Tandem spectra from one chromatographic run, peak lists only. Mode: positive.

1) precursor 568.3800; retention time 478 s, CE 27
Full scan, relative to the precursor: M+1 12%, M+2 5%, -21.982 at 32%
133.0851: 9; 159.0404: 27; 301.7991: 9; 407.6836: 9; 407.7154: 11; 438.3177: 15; 471.3397: 26; 542.3362: 9
550.3689: 13; 568.3796: 1000

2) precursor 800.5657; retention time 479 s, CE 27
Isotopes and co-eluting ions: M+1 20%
86.0961: 42; 124.9990: 24; 184.0720: 1000; 185.0756: 229; 186.0765: 93; 782.5561: 34

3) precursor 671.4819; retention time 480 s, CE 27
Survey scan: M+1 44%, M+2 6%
184.0720: 183; 335.2561: 23; 337.2323: 199; 375.2479: 17; 393.2581: 35; 516.3746: 11; 671.4810: 1000

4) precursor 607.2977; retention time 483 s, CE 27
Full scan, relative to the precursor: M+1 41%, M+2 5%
142.9376: 167; 164.9194: 1000

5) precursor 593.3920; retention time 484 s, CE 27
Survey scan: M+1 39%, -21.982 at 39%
95.0848: 25; 135.1159: 17; 164.9193: 37; 277.2135: 35; 279.2302: 21; 390.3412: 15; 463.3304: 18; 558.4563: 24
575.3787: 17; 593.3917: 1000

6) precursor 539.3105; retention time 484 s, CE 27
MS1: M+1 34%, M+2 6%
142.9376: 1000

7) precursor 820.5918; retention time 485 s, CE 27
86.0960: 98; 89.0593: 26; 146.9807: 63; 184.0721: 978; 185.0756: 192; 186.0766: 61; 597.4830: 26; 636.4647: 40
637.4750: 1000; 761.4661: 250

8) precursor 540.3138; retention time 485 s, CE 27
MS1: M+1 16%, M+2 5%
89.0592: 133; 133.0851: 166; 142.9376: 1000; 143.9369: 22; 177.1110: 53; 327.1989: 45; 340.3183: 52; 479.2846: 24

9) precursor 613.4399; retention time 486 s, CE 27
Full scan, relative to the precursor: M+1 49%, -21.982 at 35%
95.0849: 37; 180.8930: 59; 262.2234: 36; 279.2296: 78; 280.2330: 74; 317.2061: 148; 319.2220: 376; 333.2013: 107
335.2167: 133; 613.4397: 1000

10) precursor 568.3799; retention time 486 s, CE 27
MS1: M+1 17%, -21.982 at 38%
133.1004: 21; 145.1000: 27; 148.8396: 42; 148.8508: 27; 148.8616: 21; 171.1154: 22; 173.1310: 20; 476.3612: 36
550.3678: 29; 568.3796: 1000

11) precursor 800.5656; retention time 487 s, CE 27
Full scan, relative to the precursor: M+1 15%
86.0960: 42; 184.0720: 1000; 185.0755: 206; 186.0763: 71; 782.5556: 27

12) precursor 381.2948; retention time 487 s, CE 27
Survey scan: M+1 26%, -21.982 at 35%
81.0694: 308; 95.0852: 404; 114.9059: 176; 121.9268: 183; 133.1010: 332; 145.1004: 256; 264.0741: 173; 325.4031: 173
378.9010: 198; 381.2948: 1000

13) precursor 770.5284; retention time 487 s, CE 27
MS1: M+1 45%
86.0959: 34; 108.1223: 24; 124.9990: 20; 148.8449: 31; 184.0720: 1000; 226.9506: 38; 634.0244: 22; 770.5255: 24

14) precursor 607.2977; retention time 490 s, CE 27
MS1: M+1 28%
142.9377: 155; 164.9194: 1000; 539.3103: 21

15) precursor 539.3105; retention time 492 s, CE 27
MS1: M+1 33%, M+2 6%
142.9376: 1000

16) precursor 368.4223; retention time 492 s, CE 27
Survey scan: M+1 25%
95.0847: 8; 368.4222: 1000

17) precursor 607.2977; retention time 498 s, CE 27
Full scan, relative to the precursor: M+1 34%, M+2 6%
142.9376: 159; 148.8372: 26; 148.8470: 45; 148.8576: 25; 164.9194: 1000

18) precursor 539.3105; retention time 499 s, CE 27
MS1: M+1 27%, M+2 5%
142.9376: 1000

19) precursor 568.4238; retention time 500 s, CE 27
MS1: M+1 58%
95.0851: 717; 119.0852: 896; 133.1003: 706; 145.1005: 837; 185.1312: 683; 187.1476: 618; 226.9507: 672; 338.2594: 783
476.3640: 1000; 568.4252: 707

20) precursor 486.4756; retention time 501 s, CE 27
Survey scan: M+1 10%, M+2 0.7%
255.2301: 81; 256.2335: 165; 256.2614: 117; 257.2365: 101; 257.2650: 203; 258.2682: 114; 275.2755: 6; 276.2791: 6
486.4754: 1000

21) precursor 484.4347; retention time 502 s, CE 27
255.2313: 793; 256.2618: 1000; 274.2727: 39

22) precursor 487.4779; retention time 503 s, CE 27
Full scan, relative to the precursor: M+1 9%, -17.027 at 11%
207.1001: 13; 255.2298: 34; 256.2334: 113; 256.2614: 65; 257.2362: 126; 257.2649: 152; 258.2393: 56; 258.2681: 141
259.2713: 61; 487.4783: 1000

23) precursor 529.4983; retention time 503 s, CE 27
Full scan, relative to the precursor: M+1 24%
244.2255: 31; 256.2333: 34; 272.2563: 62; 273.2596: 59; 283.2610: 40; 284.2644: 45; 300.2876: 32; 301.2905: 40
312.2949: 41; 529.4981: 1000

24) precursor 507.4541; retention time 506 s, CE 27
148.8431: 41; 148.8444: 59; 148.8561: 36; 207.1000: 994; 208.1033: 637; 228.2300: 39; 247.1306: 46; 256.2615: 313
257.2651: 393; 507.4540: 1000

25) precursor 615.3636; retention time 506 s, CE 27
133.1004: 492; 147.0795: 82; 195.0978: 117; 235.1288: 134; 303.2274: 39; 317.2065: 70; 321.2380: 44; 333.2014: 70
335.2169: 1000; 597.4450: 84

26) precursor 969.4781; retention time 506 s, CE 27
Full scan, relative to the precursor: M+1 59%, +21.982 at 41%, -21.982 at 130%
198.9725: 248; 278.9382: 848; 296.9492: 281; 337.2714: 1000; 407.9232: 152; 461.2006: 385; 479.2107: 151; 553.2504: 166
615.2023: 268; 633.2117: 848

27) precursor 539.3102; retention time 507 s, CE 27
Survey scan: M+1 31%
142.9376: 1000

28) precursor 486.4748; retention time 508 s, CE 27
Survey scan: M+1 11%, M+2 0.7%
228.2307: 54; 229.2341: 81; 256.2336: 93; 256.2615: 65; 257.2365: 60; 257.2650: 115; 258.2683: 69; 284.2646: 64
285.2676: 53; 486.4757: 1000

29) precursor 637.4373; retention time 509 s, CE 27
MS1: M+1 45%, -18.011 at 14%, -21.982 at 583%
217.0795: 237; 257.1104: 203; 325.2088: 163; 339.1884: 65; 343.2194: 35; 355.1831: 68; 357.1985: 1000; 637.4370: 733

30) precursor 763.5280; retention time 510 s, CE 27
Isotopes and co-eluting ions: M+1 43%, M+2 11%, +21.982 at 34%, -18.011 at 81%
184.0717: 13; 337.2320: 11; 639.4536: 6; 763.5275: 1000

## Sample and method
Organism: Helicoverpa armigera
Mass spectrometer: Thermo Fusion Tribrid Orbitrap
Medium: artificial diet
Method: positive mode
Treatment: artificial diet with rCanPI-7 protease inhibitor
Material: whole larvae
Time: mid response (12-24 h)
Sample: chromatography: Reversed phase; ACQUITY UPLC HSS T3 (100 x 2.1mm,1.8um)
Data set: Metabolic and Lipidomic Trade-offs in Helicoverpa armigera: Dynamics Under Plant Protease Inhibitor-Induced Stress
